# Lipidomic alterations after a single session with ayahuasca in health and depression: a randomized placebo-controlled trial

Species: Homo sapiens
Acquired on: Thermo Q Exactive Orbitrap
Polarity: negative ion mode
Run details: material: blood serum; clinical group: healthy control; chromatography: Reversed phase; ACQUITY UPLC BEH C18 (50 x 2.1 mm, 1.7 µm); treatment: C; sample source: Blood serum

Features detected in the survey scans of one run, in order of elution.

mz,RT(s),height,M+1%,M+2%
127.0401,783,1.8e5,-,-
377.1734,783,1.7e5,-,-
561.2877,783,1.4e5,-,-
387.2751,783,1.2e5,-,-
451.2108,784,3.5e5,-,-
369.1280,784,3.0e5,-,-
259.0825,784,2.4e5,-,-
233.1031,784,2.0e5,-,-
159.1026,784,1.9e5,-,-
415.1741,784,1.7e5,-,-
245.1760,784,1.6e5,-,-
357.2285,784,1.6e5,-,-
155.9112,784,2.0e5,-,-
301.2022,784,1.7e5,-,-
152.9366,784,1.7e5,-,-
173.8857,785,4.0e5,-,-
146.8668,785,3.0e5,-,-
412.9806,785,2.8e5,-,-
117.0558,785,2.5e5,-,-
275.1139,785,2.1e5,-,-
449.1950,785,1.9e5,-,-
385.1871,785,1.9e5,-,-
481.2215,785,1.8e5,-,-
234.1581,785,1.6e5,-,-
687.5725,785,1.4e5,-,-
144.8697,786,2.3e5,-,-
199.0529,786,1.8e5,-,-
343.1403,786,1.7e5,-,-
367.2615,786,1.6e5,-,-
323.0213,786,3.3e5,-,-
445.2079,786,2.2e5,-,-
291.1452,786,2.1e5,-,-
323.2209,786,2.1e5,-,-
327.2179,786,1.8e5,-,-
100.9336,787,2.9e5,-,-
203.0927,787,2.7e5,-,-
277.9363,787,2.2e5,-,-
439.2105,787,2.1e5,-,-
443.2287,787,2.1e5,-,-
473.2389,787,1.9e5,-,-
253.1072,787,1.6e5,-,-
484.3126,788,3.9e5,-,-
130.9922,788,2.5e5,-,-
491.2455,788,2.3e5,-,-
206.9947,788,1.6e5,-,-
257.1761,788,1.6e5,-,-
445.2578,788,2.2e5,-,-
159.9756,788,2.2e5,-,-
250.9172,788,2.1e5,-,-
126.0924,788,2.0e5,-,-
371.2437,788,1.7e5,-,-
489.2481,789,2.6e5,-,-
319.1401,789,2.2e5,-,-
144.1110,789,1.9e5,-,-
141.0533,789,1.8e5,-,-
420.1877,789,1.6e5,-,-
338.9372,790,2.9e5,-,-
299.1133,790,2.0e5,-,-
592.2808,790,1.9e5,-,-
423.2608,790,1.6e5,-,-
408.1892,790,1.6e5,-,-
425.0534,791,2.6e5,-,-
131.0714,791,1.8e5,-,-
116.9286,791,3.6e5,-,-
305.1759,791,3.0e5,-,-
431.0299,791,2.7e5,-,-
187.0613,791,2.4e5,-,-
443.0456,791,2.2e5,-,-
441.9424,792,3.3e5,-,-
250.9816,792,3.2e5,-,-
229.0718,792,2.4e5,-,-
224.9930,792,1.9e5,-,-
531.3173,792,1.5e5,-,-
359.9393,793,4.1e5,-,-
141.0215,793,3.9e5,-,-
198.9756,793,3.8e5,-,-
414.9234,793,3.7e5,-,-
225.9946,793,3.6e5,-,-
274.9715,793,2.9e5,-,-
225.0381,793,2.3e5,-,-
479.3229,793,2.3e5,-,-
519.2405,794,3.6e5,-,-
602.9742,794,3.3e5,-,-
742.5398,794,2.8e5,-,-
446.9833,794,2.3e5,-,-
340.9344,794,2.2e5,-,-
216.9879,794,2.0e5,-,-
325.2010,794,1.6e5,-,-
332.9204,794,4.0e5,-,-
334.9175,794,2.8e5,-,-
365.9563,794,2.7e5,-,-
327.1451,794,2.7e5,-,-
401.1818,794,2.6e5,-,-
416.9205,794,2.5e5,-,-
244.0440,794,1.8e5,-,-
359.0841,794,1.8e5,-,-
329.2335,794,1.7e5,-,-
447.9596,794,1.5e5,-,-
146.0540,795,2.8e5,-,-
242.0283,795,2.8e5,-,-
417.2496,795,2.5e5,-,-
241.0568,795,2.3e5,-,-
207.0662,795,2.2e5,-,-
125.0971,795,2.2e5,-,-
247.1186,795,2.0e5,-,-
361.2234,795,1.7e5,-,-
227.0926,796,4.2e5,-,-
750.5447,796,3.6e5,-,-
364.9787,796,3.2e5,-,-
224.0233,796,3.0e5,-,-
125.0432,796,2.8e5,-,-
203.0094,796,2.5e5,-,-
709.0216,796,2.3e5,-,-
149.0095,796,2.2e5,-,-
439.9710,796,2.0e5,-,-
255.0489,796,1.9e5,-,-
667.5991,796,3.8e5,-,-
593.2771,796,3.4e5,-,-
213.0769,796,3.4e5,-,-
523.3306,796,3.2e5,-,-
373.2232,796,3.1e5,-,-
475.2548,796,2.7e5,-,-
478.2294,796,2.6e5,-,-
547.3117,796,2.6e5,-,-
461.2396,796,2.3e5,-,-
623.9767,796,2.1e5,-,-
937.8971,796,2.0e5,-,-
209.0672,797,4.2e5,-,-
389.0767,797,3.4e5,-,-
551.0325,797,3.4e5,-,-
199.0613,797,2.9e5,-,-
194.9887,797,2.6e5,-,-
376.9542,797,2.5e5,-,-
551.3443,797,2.3e5,-,-
307.9978,797,2.3e5,-,-
340.9871,797,2.2e5,-,-
473.2761,797,2.0e5,-,-
251.0537,797,1.8e5,-,-
258.9844,798,4.0e5,-,-
434.9481,798,3.8e5,-,-
342.9490,798,3.4e5,-,-
388.0296,798,2.9e5,-,-
317.1244,798,2.1e5,-,-
257.0520,798,2.0e5,-,-
376.1959,798,1.8e5,-,-
208.9348,799,3.7e5,-,-
243.0874,799,3.3e5,-,-
303.0400,799,2.8e5,-,-
522.9680,799,2.4e5,-,-
425.0533,799,2.3e5,-,-
153.0921,799,2.1e5,-,-
345.1921,799,2.0e5,-,-
241.1809,799,2.0e5,-,-
169.0507,799,3.5e5,-,-
141.0613,799,2.7e5,-,-
358.9461,799,2.4e5,-,-
437.0264,799,2.1e5,-,-
506.9554,799,1.7e5,-,-
102.9569,799,1.4e5,-,-
483.0014,800,3.9e5,-,-
255.0878,800,3.4e5,-,-
546.0186,800,3.3e5,-,-
449.0979,800,2.8e5,-,-
378.0587,800,2.5e5,-,-
412.9503,800,2.4e5,-,-
260.9462,800,2.4e5,-,-
866.5915,800,2.3e5,-,-
328.8847,800,1.9e5,-,-
452.2944,801,4.1e5,-,-
678.9584,801,3.3e5,-,-
205.9620,801,2.2e5,-,-
443.2288,801,2.1e5,-,-
455.0145,801,2.0e5,-,-
287.1865,801,1.6e5,-,-
146.0247,801,1.6e5,-,-
210.9319,801,2.7e5,-,-
543.2840,801,2.7e5,-,-
129.9758,801,2.5e5,-,-
900.5949,801,2.4e5,-,-
498.9661,801,2.2e5,-,-
704.0076,801,1.6e5,-,-
237.9928,802,3.8e5,-,-
424.9526,802,3.7e5,-,-
519.0315,802,3.7e5,-,-
416.9740,802,3.6e5,-,-
318.9952,802,3.2e5,-,-
183.0330,802,2.8e5,-,-
580.9695,802,2.8e5,-,-
196.9516,802,2.6e5,-,-
516.9349,802,2.4e5,-,-
172.1425,802,2.0e5,-,-
178.9430,803,4.1e5,-,-
366.0336,803,3.6e5,-,-
367.0292,803,3.0e5,-,-
157.0356,803,2.5e5,-,-
320.9969,803,2.4e5,-,-
162.0197,803,2.0e5,-,-
122.0611,803,1.9e5,-,-
260.9815,803,1.7e5,-,-
193.9620,804,4.1e5,-,-
688.9886,804,3.3e5,-,-
336.9663,804,3.1e5,-,-
256.9460,804,2.6e5,-,-
148.9701,804,1.9e5,-,-
283.1554,804,1.9e5,-,-
434.9806,804,1.8e5,-,-
558.9881,804,4.0e5,-,-
750.9090,804,3.5e5,-,-
509.0049,804,3.5e5,-,-
462.9691,804,3.1e5,-,-
613.0024,804,2.9e5,-,-
188.9719,804,2.7e5,-,-
188.0104,804,2.2e5,-,-
386.9829,804,2.1e5,-,-
255.9491,804,1.9e5,-,-
189.0073,805,2.9e5,-,-
832.9114,805,2.8e5,-,-
617.9587,805,2.6e5,-,-
502.9883,805,2.2e5,-,-
433.0190,805,2.1e5,-,-
403.2339,805,2.1e5,-,-
672.9359,806,4.2e5,-,-
650.9510,806,3.7e5,-,-
418.9692,806,2.4e5,-,-
301.0022,806,2.2e5,-,-
264.1606,806,2.0e5,-,-
529.0383,806,1.4e5,-,-
754.9384,807,4.1e5,-,-
351.0163,807,3.7e5,-,-
552.9702,807,3.6e5,-,-
385.0021,807,3.6e5,-,-
536.9745,807,3.4e5,-,-
510.9182,807,3.2e5,-,-
492.9607,807,2.4e5,-,-
140.9726,807,2.2e5,-,-
131.0713,807,1.8e5,-,-
399.2385,807,1.2e5,-,-
203.9828,807,4.2e5,-,-
518.9658,807,3.9e5,-,-
610.9950,807,3.5e5,-,-
748.9201,807,3.3e5,-,-
189.9796,807,3.1e5,-,-
276.9315,807,2.9e5,-,-
560.9891,807,1.9e5,-,-
361.1871,807,1.7e5,-,-
314.9802,808,4.2e5,-,-
814.9442,808,3.9e5,-,-
732.9458,808,3.6e5,-,-
738.9598,808,2.9e5,-,-
763.0132,808,2.6e5,-,-
700.9802,808,2.6e5,-,-
346.0011,808,2.6e5,-,-
535.9552,808,2.3e5,-,-
785.0069,808,2.1e5,-,-
461.0058,808,1.8e5,-,-
554.9721,809,4.2e5,-,-
472.9694,809,4.2e5,-,-
206.9805,809,3.2e5,-,-
383.0142,809,2.7e5,-,-
508.9369,809,2.3e5,-,-
352.9182,809,1.6e5,-,-
618.9778,809,4.0e5,-,-
363.0076,809,3.0e5,-,-
542.9914,809,2.9e5,-,-
830.9215,809,2.9e5,-,-
525.0193,809,2.7e5,-,-
353.1374,809,2.4e5,-,-
380.0059,809,2.3e5,-,-
194.9281,809,2.2e5,-,-
395.1840,809,1.7e5,-,-
275.1501,809,1.7e5,-,-
289.1290,809,1.2e5,-,-
691.9739,810,3.1e5,-,-
449.0979,810,2.0e5,-,-
317.1971,810,1.8e5,-,-
188.0052,810,1.7e5,-,-
387.1662,810,1.5e5,-,-
411.1796,811,4.2e5,-,-
296.0655,811,3.7e5,-,-
423.1795,811,3.6e5,-,-
345.0347,811,3.6e5,-,-
519.2803,811,3.5e5,-,-
509.2529,811,3.5e5,-,-
467.2053,811,3.3e5,-,-
451.2109,811,3.2e5,-,-
409.1635,811,3.2e5,-,-
455.2053,811,3.0e5,-,-
415.2337,811,2.8e5,-,-
407.1845,811,2.8e5,-,-
367.1530,811,2.4e5,-,-
429.2132,811,2.3e5,-,-
425.0403,811,2.3e5,-,-
434.2032,811,2.3e5,-,-
403.1971,811,2.2e5,-,-
371.2077,811,1.9e5,-,-
453.2270,811,1.9e5,-,-
401.2180,812,2.5e5,-,-
459.2606,812,2.0e5,-,-
675.9945,812,1.4e5,-,-
118.0410,812,1.2e5,-,-
216.9859,813,3.3e5,-,-
539.3440,813,1.5e5,-,-
636.9753,814,2.3e5,-,-
757.9981,814,2.1e5,-,-
468.3069,814,1.9e5,-,-
531.3171,814,1.5e5,-,-
221.0668,814,1.2e5,-,-
221.9994,815,3.9e5,-,-
225.1134,815,1.5e5,-,-
125.8996,815,2.7e5,-,-
473.2756,815,1.9e5,-,-
309.0319,815,1.8e5,-,-
198.1135,815,1.6e5,-,-
333.1919,815,1.4e5,-,-
365.2653,815,1.3e5,-,-
315.1814,815,1.2e5,-,-
301.1292,815,1.1e5,-,-
219.9990,816,3.2e5,-,-
303.2331,816,1.9e5,-,-
503.0246,816,1.4e5,-,-
419.2652,816,1.1e5,-,-
371.1712,817,1.9e5,-,-
141.0615,817,1.7e5,-,-
187.1339,817,1.6e5,-,-
375.2388,817,1.5e5,-,-
433.2084,817,1.4e5,-,-
517.3016,817,1.2e5,-,-
264.9461,817,3.5e5,-,-
213.0769,817,1.8e5,-,-
974.5644,817,1.7e5,-,-
220.0107,817,1.7e5,-,-
375.2025,817,1.6e5,-,-
503.2862,817,1.1e5,-,-
162.0196,818,2.6e5,-,-
475.2552,818,1.7e5,-,-
389.2183,818,1.7e5,-,-
305.1605,818,1.3e5,-,-
313.1296,818,1.1e5,-,-
285.2071,818,1.1e5,-,-
125.9003,819,3.1e5,-,-
436.1825,819,1.6e5,-,-
419.2291,819,1.3e5,-,-
520.2773,819,1.3e5,-,-
415.1973,819,1.2e5,-,-
298.1567,819,1.2e5,-,-
554.2804,819,7.9e4,-,-
117.0557,820,2.1e5,-,-
393.1689,820,1.7e5,-,-
241.0387,820,1.4e5,-,-
224.0231,820,1.3e5,-,-
780.5906,820,1.6e5,-,-
489.2710,820,1.5e5,-,-
359.0840,820,1.1e5,-,-
225.1494,820,1.0e5,-,-
687.5723,821,4.0e5,-,-
141.0227,821,3.8e5,-,-
362.0156,821,1.1e5,-,-
238.9893,821,9.6e4,-,-
171.0274,822,1.3e5,-,-
291.0073,822,1.3e5,-,-
216.9815,822,1.3e5,-,-
438.9675,822,1.1e5,-,-
347.1710,822,1.1e5,-,-
216.0046,822,8.9e4,-,-
127.0764,822,8.8e4,-,-
100.9336,822,8.2e4,-,-
141.0113,823,3.1e5,-,-
279.9180,823,2.8e5,-,-
127.8973,823,1.9e5,-,-
140.9732,823,1.8e5,-,-
103.0400,823,1.2e5,-,-
122.0248,823,7.4e4,-,-
173.0818,823,2.7e5,-,-
217.0858,823,2.5e5,-,-
247.0135,823,2.5e5,-,-
143.0211,824,3.8e5,-,-
171.0199,824,1.8e5,-,-
141.0626,824,1.4e5,-,-
141.0246,824,1.4e5,-,-
209.0043,824,1.3e5,-,-
174.0019,825,2.4e5,-,-
197.9632,825,2.1e5,-,-
844.6057,825,1.3e5,-,-
141.0550,825,1.2e5,-,-
185.0277,825,9.3e4,-,-
461.2396,825,7.6e4,-,-
440.9375,826,1.6e5,-,-
212.1292,826,9.4e4,-,-
256.9456,826,8.1e4,-,-
352.9174,826,4.2e5,-,-
358.9344,826,3.9e5,-,-
117.0194,826,3.3e5,-,-
434.9201,826,2.9e5,-,-
282.9482,826,2.0e5,-,-
516.9221,826,1.9e5,-,-
178.9507,826,1.2e5,-,-
336.8594,826,1.1e5,-,-
375.2027,826,1.0e5,-,-
178.9632,827,3.5e5,-,-
431.0300,827,9.6e4,-,-
